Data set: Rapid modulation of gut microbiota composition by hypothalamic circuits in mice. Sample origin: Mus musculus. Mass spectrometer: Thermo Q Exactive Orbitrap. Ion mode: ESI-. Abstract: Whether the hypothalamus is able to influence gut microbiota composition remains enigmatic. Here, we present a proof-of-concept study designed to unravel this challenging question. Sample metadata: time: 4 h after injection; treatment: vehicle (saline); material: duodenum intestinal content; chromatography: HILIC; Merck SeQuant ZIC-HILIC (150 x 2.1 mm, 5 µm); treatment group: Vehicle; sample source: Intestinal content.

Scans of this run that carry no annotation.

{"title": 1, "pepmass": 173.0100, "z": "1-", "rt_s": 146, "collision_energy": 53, "ms2": [[103.2359, 1000], [101.1933, 955], [61.5544, 795], [74.5292, 768], [101.9212, 764], [97.6199, 730], [73.6851, 702]]}

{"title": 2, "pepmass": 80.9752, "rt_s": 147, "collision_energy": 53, "ms2": [[65.7770, 1000], [61.8129, 984], [60.8271, 977], [55.8242, 872]]}

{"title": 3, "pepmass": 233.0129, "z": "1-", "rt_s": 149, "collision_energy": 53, "ms2": [[123.0467, 1000], [91.9921, 501], [79.9578, 490], [80.9663, 360], [66.0210, 284]]}

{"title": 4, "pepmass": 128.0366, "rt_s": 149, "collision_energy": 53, "ms2": [[128.0364, 1000], [91.9937, 599], [91.9879, 335], [124.4356, 196], [57.3432, 175], [52.5052, 169], [57.3101, 157]]}

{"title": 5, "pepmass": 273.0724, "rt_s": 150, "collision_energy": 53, "ms2": [[68.9959, 1000], [89.0250, 348], [112.9872, 142], [91.9919, 118], [134.0389, 93], [160.9835, 70], [76.8881, 66]]}

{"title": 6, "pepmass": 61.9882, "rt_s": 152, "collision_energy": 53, "ms2": [[61.9884, 1000]]}

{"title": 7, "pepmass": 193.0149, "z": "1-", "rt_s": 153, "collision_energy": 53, "ms2": [[193.0156, 1000], [67.0190, 262], [93.0354, 203], [118.0231, 193], [75.0244, 191], [106.0145, 181], [78.9663, 153], [75.9068, 152]]}

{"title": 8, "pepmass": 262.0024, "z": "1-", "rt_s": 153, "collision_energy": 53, "ms2": [[140.0371, 1000], [95.0147, 848], [182.0475, 676], [91.9929, 533], [122.0267, 415], [94.0308, 336], [262.0039, 263], [124.0185, 262], [123.0107, 260], [58.0299, 182], [96.0015, 169], [208.9408, 166], [103.1217, 153], [75.0514, 132], [59.9400, 132]]}

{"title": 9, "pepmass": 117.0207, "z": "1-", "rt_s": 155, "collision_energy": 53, "ms2": [[73.0297, 1000], [117.0208, 230], [99.0099, 81]]}

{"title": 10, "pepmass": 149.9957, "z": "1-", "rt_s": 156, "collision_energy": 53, "ms2": [[149.9957, 1000], [106.0060, 659], [91.9919, 380], [83.9967, 264]]}

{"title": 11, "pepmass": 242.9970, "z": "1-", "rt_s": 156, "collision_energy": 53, "ms2": [[119.0516, 1000], [163.0414, 125], [93.0354, 81], [242.9971, 34], [117.0359, 23]]}

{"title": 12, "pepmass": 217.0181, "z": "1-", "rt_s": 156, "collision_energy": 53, "ms2": [[137.0622, 1000], [119.0517, 429], [79.9576, 384], [217.0178, 310], [106.0439, 230], [93.0355, 121], [91.9927, 83], [91.9879, 73], [80.9658, 69], [135.1006, 66], [114.9717, 60], [112.8904, 59], [81.9443, 58], [70.0155, 53], [51.0202, 52], [59.0137, 46]]}
